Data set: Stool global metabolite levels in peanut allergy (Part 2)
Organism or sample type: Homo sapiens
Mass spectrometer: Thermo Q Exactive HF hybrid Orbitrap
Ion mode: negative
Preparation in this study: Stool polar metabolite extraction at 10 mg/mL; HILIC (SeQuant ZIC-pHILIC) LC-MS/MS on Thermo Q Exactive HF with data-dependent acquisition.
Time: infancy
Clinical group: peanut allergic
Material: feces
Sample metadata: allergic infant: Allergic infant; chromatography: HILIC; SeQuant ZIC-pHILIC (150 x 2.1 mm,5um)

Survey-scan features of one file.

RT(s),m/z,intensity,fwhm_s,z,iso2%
358,947.3603,4.4e4,22,-,-
358,82.0279,4.4e4,18,-,-
360,309.0704,2.7e5,41,-,-
360,115.0756,1.7e5,8,-,-
360,158.0816,5.9e4,19,-,-
360,342.1501,5.5e4,30,-,-
360,132.0658,5.4e4,15,-,-
360,225.1235,5.4e4,15,-,-
360,75.0076,4.5e4,34,-,-
360,129.0913,4.2e4,11,-,-
362,171.0769,1.9e5,17,-,-
362,131.0706,1.3e5,23,-,-
362,344.1283,1.1e5,40,-,-
362,160.4267,8.6e4,14,-,-
362,112.0393,7.1e4,26,-,-
362,226.1538,6.7e4,21,-,-
362,143.1182,6.7e4,8,-,-
362,82.0283,5.3e4,7,-,-
362,216.0872,5.0e4,17,-,-
362,116.0709,5.0e4,21,-,-
362,220.1393,4.9e4,16,-,-
362,197.1178,4.6e4,13,-,-
362,240.0518,4.5e4,23,-,-
363,262.1296,1.1e5,40,-,-
363,224.2885,8.5e4,18,-,-
363,269.0596,8.1e4,19,-,-
363,105.0547,6.4e4,10,-,-
363,325.0137,5.6e4,8,-,-
363,665.2148,4.9e4,38,-,-
363,207.0882,4.9e4,16,-,-
365,263.0776,7.3e4,11,-,-
365,514.2517,5.8e4,22,-,-
365,186.0440,5.0e4,6,-,-
365,439.2704,4.7e4,33,-,-
365,267.0732,4.4e4,6,-,-
366,269.1255,2.4e5,22,-,-
366,73.0395,2.1e5,7,-,-
366,121.0287,1.3e5,27,-,-
366,185.0675,1.2e5,20,-,-
366,202.0717,1.2e5,35,-,-
366,151.9838,1.2e5,21,-,-
366,126.0164,6.9e4,25,-,-
366,149.0579,6.1e4,12,-,-
366,104.0167,5.5e4,15,-,-
366,102.0550,4.8e4,13,-,-
366,208.0759,4.3e4,12,-,-
366,257.1030,4.3e4,12,-,-
368,156.0660,3.5e5,25,-,-
368,100.9846,2.7e5,42,-,-
368,113.0235,2.1e5,26,-,-
368,87.0226,1.7e5,18,-,-
368,201.0876,1.5e5,28,-,-
368,86.9933,1.4e5,15,-,-
368,729.2818,1.1e5,59,-,-
368,273.0981,1.0e5,28,-,-
368,100.0389,7.0e4,49,-,-
368,135.0445,6.9e4,10,-,-
368,80.0107,5.5e4,13,-,-
368,103.9980,5.4e4,7,-,-
369,288.1565,2.6e5,53,-,-
369,86.9929,1.8e5,20,-,-
369,115.0756,1.4e5,7,-,-
369,144.9749,1.3e5,40,-,-
369,232.0820,1.1e5,22,-,-
369,347.1458,1.0e5,42,-,-
369,105.0549,6.0e4,7,-,-
369,185.0451,5.2e4,9,-,-
369,119.0342,5.1e4,10,-,-
369,443.2144,4.6e4,7,-,-
370,131.0343,3.4e5,21,-,-
370,291.0986,2.2e5,26,-,-
370,160.0609,1.9e5,20,-,-
370,131.0705,1.4e5,12,-,-
370,284.1613,1.3e5,42,-,-
370,133.0863,1.1e5,24,-,-
370,87.0591,9.0e4,18,-,-
370,130.0866,8.4e4,6,-,-
370,453.2241,7.6e4,41,-,-
370,75.0327,6.7e4,10,-,-
370,278.6155,6.0e4,6,-,-
370,371.2662,4.4e4,10,-,-
372,88.0111,1.3e5,9,-,-
372,241.1442,8.5e4,33,2,-
372,214.1273,6.6e4,15,-,-
374,337.0710,9.7e4,16,-,-
374,114.0552,7.4e4,23,-,-
374,372.2137,6.7e4,36,-,-
374,112.0395,6.5e4,23,-,-
375,877.3449,3.0e5,51,1,-
375,215.0670,2.4e5,36,-,-
375,160.0067,1.7e5,20,-,-
375,142.0502,1.5e5,22,-,-
375,517.2514,9.0e4,23,-,-
375,641.2790,7.8e4,28,-,-
375,73.0215,6.7e4,8,-,-
375,186.0766,5.7e4,28,-,-
375,371.1572,4.8e4,14,-,-
375,271.1131,4.8e4,6,-,-
375,218.1625,4.7e4,9,-,-
376,224.0672,1.4e5,20,-,-
376,230.5897,1.2e5,13,-,-
376,74.9895,6.7e4,8,-,-
376,218.0458,4.7e4,6,-,-
376,897.3212,4.6e4,26,-,-
378,144.0297,1.8e5,24,-,-
378,115.0757,1.3e5,11,-,-
378,124.0065,1.2e5,11,-,-
378,165.0300,1.1e5,20,-,-
378,202.0720,9.3e4,19,-,-
378,126.0163,9.1e4,25,-,-
378,145.0499,5.5e4,23,-,-
380,157.0860,1.4e5,17,-,-
380,230.5908,6.7e4,20,-,-
380,372.1557,6.5e4,10,-,-
380,160.0611,6.4e4,8,-,-
380,705.2855,6.3e4,11,-,-
380,315.1196,6.1e4,21,-,-
380,129.0551,4.6e4,10,-,-
381,198.0880,1.8e5,17,3,-
381,281.0987,1.6e5,21,-,-
381,174.0555,1.5e5,21,-,-
381,290.1145,1.5e5,23,-,-
381,187.0607,1.4e5,24,-,-
381,72.8805,1.0e5,13,-,-
381,130.0866,9.8e4,13,-,-
381,73.1767,8.8e4,13,-,-
381,129.0187,7.9e4,13,-,-
381,73.0509,7.3e4,22,-,-
381,73.0219,7.1e4,13,-,-
381,221.0932,7.0e4,13,-,-
381,71.0130,7.0e4,7,-,-
381,501.2168,5.2e4,22,-,-
381,315.1676,5.0e4,12,-,-
381,100.0397,4.3e4,18,-,-
383,444.1987,2.3e5,28,1,-
383,142.0504,1.5e5,25,-,-
383,345.1778,1.1e5,25,-,-
383,124.0068,9.4e4,11,-,-
383,633.7960,8.9e4,23,2,-
383,116.0707,8.0e4,20,-,-
383,131.0708,7.6e4,26,-,-
383,337.0529,6.4e4,12,-,-
383,202.1080,5.7e4,36,-,-
383,364.1373,5.1e4,13,-,-
383,374.2335,4.9e4,11,-,-
383,701.2803,4.7e4,10,-,-
385,258.1459,1.9e5,46,1,-
385,517.2518,1.0e5,20,-,-
385,122.0239,4.3e4,31,-,-
386,283.1188,1.1e5,20,-,-
386,185.5740,9.3e4,29,-,-
386,73.0057,8.0e4,17,-,-
386,299.1247,7.6e4,33,-,-
386,172.0611,5.1e4,28,-,-
386,136.0809,4.4e4,11,-,-
388,157.0865,1.6e5,28,-,-
388,88.0475,1.2e5,51,-,-
388,210.1255,1.0e5,40,-,-
388,414.1518,6.9e4,26,-,-
388,71.0127,6.8e4,23,-,-
388,105.0548,5.0e4,25,-,-
388,312.1565,4.4e4,13,-,-
389,250.1043,2.8e5,26,2,-
389,133.0498,2.7e5,27,-,-
389,134.0465,2.1e5,20,-,-
389,437.6678,2.0e5,71,-,-
389,866.3344,1.2e5,53,1,-
389,198.4212,7.3e4,6,-,-
389,98.0235,6.1e4,31,-,-
391,133.0499,2.6e5,32,-,-
391,130.0627,2.2e5,25,-,-
391,548.2473,1.9e5,38,1,-
391,115.0756,1.5e5,26,-,-
391,121.0287,1.3e5,30,-,-
391,244.1187,8.6e4,32,-,-
391,128.0527,6.9e4,26,-,-
391,131.0890,5.3e4,8,-,-
391,215.0308,5.3e4,18,-,-
391,96.9762,4.9e4,13,-,-
391,162.0482,4.9e4,16,-,-
391,192.5924,4.6e4,11,-,-
391,473.2041,4.6e4,8,1,-
391,396.1487,4.4e4,14,-,-
393,244.1301,2.5e5,27,1,-
393,193.5822,1.6e5,34,-,-
393,633.2941,1.2e5,27,-,-
393,377.1451,6.9e4,13,-,-
393,392.1134,6.4e4,11,-,-
393,112.0395,6.3e4,33,-,-
393,235.0720,6.0e4,23,-,-
393,158.0454,5.1e4,14,-,-
393,227.5955,5.0e4,18,-,-
393,227.0945,5.0e4,13,-,-
393,216.0871,4.6e4,16,-,-
394,251.0783,2.9e5,16,1,-
394,106.0401,8.9e4,6,-,-
394,130.0864,8.5e4,26,-,-
394,145.0501,8.4e4,16,-,-
394,115.0391,7.5e4,13,-,-
394,129.0186,5.9e4,21,-,-
394,114.9356,5.8e4,24,-,-
394,95.9790,5.7e4,35,-,-
394,600.2893,5.3e4,14,-,-
394,90.9701,5.1e4,29,-,-
394,302.0816,5.0e4,18,-,-
396,147.0656,2.4e5,26,-,-
396,328.1411,2.0e5,37,1,-
396,348.1173,1.9e5,35,-,-
396,274.1410,1.5e5,45,-,-
396,126.0165,1.3e5,11,-,-
396,431.2218,1.3e5,26,1,-
396,188.0742,9.3e4,21,-,-
396,135.0445,6.9e4,25,-,-
396,87.0296,6.6e4,20,-,-
396,309.0499,5.7e4,11,-,-
396,290.1246,5.0e4,23,-,-
397,127.0500,1.8e5,5,-,-
397,144.0660,1.7e5,26,-,-
397,82.9530,1.4e5,11,-,-
397,88.0394,1.3e5,18,-,-
397,503.2358,1.2e5,38,-,-
397,493.1608,1.1e5,21,1,-
397,201.0511,6.6e4,23,-,-
397,93.0004,6.4e4,24,-,-
397,114.0552,6.0e4,41,-,-
397,179.5576,5.7e4,16,-,-
397,272.1255,5.6e4,30,-,-
397,410.0972,4.9e4,10,-,-
397,227.1145,4.5e4,16,-,-
399,130.0626,1.5e5,7,-,-
399,112.0505,8.6e4,18,-,-
399,253.1305,8.2e4,24,-,-
399,93.0001,5.4e4,18,-,-
399,213.0878,4.4e4,16,-,-
401,157.0613,2.9e5,19,-,-
401,225.1503,2.9e5,20,-,-
401,326.2444,1.8e5,21,-,-
401,326.0316,1.6e5,21,1,-
401,226.1080,1.2e5,58,2,-
401,363.1505,9.0e4,32,-,-
401,254.1146,7.3e4,20,-,-
401,216.0510,6.1e4,24,-,-
401,238.0718,6.0e4,16,-,-
401,131.0536,4.5e4,8,-,-
402,653.2788,2.5e5,30,1,-
402,117.0549,2.3e5,35,-,-
402,300.3527,1.3e5,19,-,-
402,145.0502,6.3e4,8,-,-
402,147.0293,5.9e4,19,-,-
404,127.0506,1.8e5,18,-,-
404,106.0401,1.5e5,8,-,-
404,115.0447,7.8e4,22,-,-
406,326.0280,1.6e5,18,-,-
406,553.2343,1.1e5,40,-,-
406,116.0708,9.1e4,35,-,-
406,110.0349,8.1e4,17,-,-
406,151.0394,4.6e4,14,-,-
406,436.1941,4.5e4,30,-,-
406,570.2053,4.5e4,16,-,-
408,113.0345,8.9e4,38,-,-
408,96.9687,8.3e4,25,-,-
408,277.0831,8.1e4,25,-,-
408,229.0980,6.5e4,34,1,-
408,97.0284,6.1e4,11,-,-
408,227.0948,5.7e4,30,-,-
408,236.0561,4.7e4,19,-,-
409,472.2299,2.9e5,45,1,-
409,292.1403,2.5e5,22,1,-
409,103.0206,1.5e5,4,-,-
409,609.2525,1.3e5,27,-,-
409,113.0348,1.2e5,30,-,-
409,300.1205,8.5e4,22,-,-
409,312.1203,8.1e4,29,-,-
409,151.0466,7.8e4,26,-,-
409,282.1963,7.2e4,22,-,-
409,360.1233,5.9e4,24,-,-
410,225.1482,3.1e5,15,-,-
410,103.0577,2.5e5,19,-,-
410,144.9748,1.8e5,55,-,-
410,126.0164,1.7e5,13,-,-
410,75.0440,6.0e4,20,-,-
410,232.0823,5.9e4,9,-,-
410,283.1060,5.0e4,35,-,-
410,304.1051,4.9e4,32,-,-
410,299.1136,4.7e4,17,-,-
412,388.1723,1.7e5,35,-,-
412,199.1698,9.1e4,50,-,-
414,225.0267,2.9e5,29,-,-
414,526.2155,1.5e5,22,1,-
414,115.0755,1.4e5,32,-,-
414,239.0672,1.4e5,24,-,-
414,125.0349,1.2e5,17,-,-
414,101.0235,9.1e4,24,-,-
414,115.0392,7.3e4,30,-,-
414,282.0231,6.8e4,16,-,-
414,162.0765,5.6e4,13,-,-
414,210.5927,5.3e4,9,-,-
414,131.0343,5.3e4,9,-,-
414,119.0338,5.2e4,12,-,-
414,221.0667,5.0e4,15,-,-
414,238.1195,4.9e4,24,-,-
414,367.1624,4.4e4,21,-,-
415,126.0165,1.7e5,9,-,-
415,133.0863,1.4e5,25,-,-
415,142.0503,1.2e5,12,-,-
415,389.1315,8.0e4,37,-,-
415,162.0660,7.7e4,14,-,-
415,306.0578,7.7e4,20,-,-
415,147.0657,7.4e4,14,-,-
415,155.0820,7.2e4,30,-,-
415,270.1460,6.1e4,15,-,-
415,235.0719,5.4e4,9,-,-
415,163.0607,5.4e4,19,-,-
417,85.0283,3.4e5,11,-,-
417,93.0334,2.7e5,58,-,-
417,241.0828,2.2e5,33,1,-
417,377.1564,1.9e5,40,-,-
417,314.1358,1.9e5,58,-,-
417,469.1575,1.8e5,17,-,-
417,147.0444,1.1e5,8,-,-
417,130.0867,1.1e5,25,-,-
417,197.0451,8.4e4,14,-,-
417,281.2485,7.6e4,30,-,-
417,677.2525,6.7e4,17,-,-
417,388.1512,6.2e4,16,-,-
417,324.1679,5.7e4,29,-,-
417,143.1184,5.5e4,11,-,-
417,224.1041,5.2e4,22,-,-
417,110.0237,5.1e4,16,-,-
417,312.1566,4.6e4,13,-,-
417,93.0179,4.3e4,13,-,-
417,237.0782,4.3e4,23,-,-
418,133.0499,2.9e5,21,-,-
418,166.0537,2.4e5,45,-,-
418,344.1825,1.6e5,22,-,-
418,121.0286,1.5e5,22,-,-
418,220.1784,1.3e5,42,-,-
418,199.1223,1.2e5,25,-,-
418,97.0285,1.1e5,14,-,-
418,326.0310,9.1e4,10,-,-
418,268.0939,8.5e4,40,-,-
418,218.0665,8.2e4,18,-,-
418,180.0660,7.2e4,18,-,-
418,415.1834,6.8e4,25,-,-
418,322.1410,6.7e4,37,-,-
418,215.0923,5.7e4,23,-,-
418,358.1986,5.7e4,16,-,-
418,246.0616,5.5e4,24,-,-
418,601.2723,5.5e4,9,-,-
418,80.0106,5.4e4,16,-,-
418,173.0932,4.9e4,18,-,-
418,273.0882,4.4e4,15,-,-
420,225.1496,2.8e5,8,-,-
420,304.1514,2.8e5,29,-,-
420,225.0278,2.7e5,14,-,-
420,399.1520,2.4e5,21,-,-
420,103.0205,2.2e5,10,-,-
420,103.0584,2.0e5,18,-,-
420,194.9964,1.7e5,21,-,-
420,508.2050,1.6e5,27,1,-
420,296.1249,1.5e5,30,-,-
420,245.0776,1.2e5,19,-,-
420,133.0863,1.1e5,21,-,-
420,405.2061,9.1e4,27,-,-
420,304.0915,9.1e4,34,-,-
420,116.0343,7.9e4,16,-,-
420,282.0255,7.1e4,10,-,-
420,441.1989,6.3e4,17,-,-
420,171.5869,5.8e4,24,-,-
420,159.0405,5.7e4,8,-,-
420,529.1973,5.7e4,19,-,-
420,156.0296,5.3e4,18,-,-
420,169.0977,5.1e4,15,-,-
420,176.0559,4.9e4,8,-,-
420,171.1020,4.9e4,11,-,-
420,165.0404,4.7e4,14,-,-
420,73.0173,4.6e4,10,-,-
420,221.0542,4.6e4,11,-,-
421,89.0383,2.3e5,7,-,-
421,87.0077,1.5e5,11,-,-
421,288.1086,1.4e5,36,-,-
421,98.0236,7.6e4,35,-,-
421,482.1892,6.3e4,19,-,-
421,331.1621,6.2e4,13,-,-
421,173.0950,5.7e4,10,-,-
421,103.9980,4.8e4,8,-,-
421,137.0237,4.5e4,8,-,-
423,164.1085,2.8e5,18,-,-
423,164.0323,2.5e5,15,-,-
423,164.1098,2.2e5,16,-,-
423,147.0445,1.1e5,7,-,-
423,369.1411,5.7e4,30,-,-
423,200.0691,5.3e4,14,-,-
423,113.0233,5.0e4,30,-,-
423,225.8914,4.7e4,13,-,-
423,727.2667,4.5e4,24,-,-
423,201.0512,4.4e4,14,-,-
425,164.0351,1.3e5,16,-,-
425,199.0205,1.2e5,16,-,-
425,866.8358,1.2e5,50,-,-
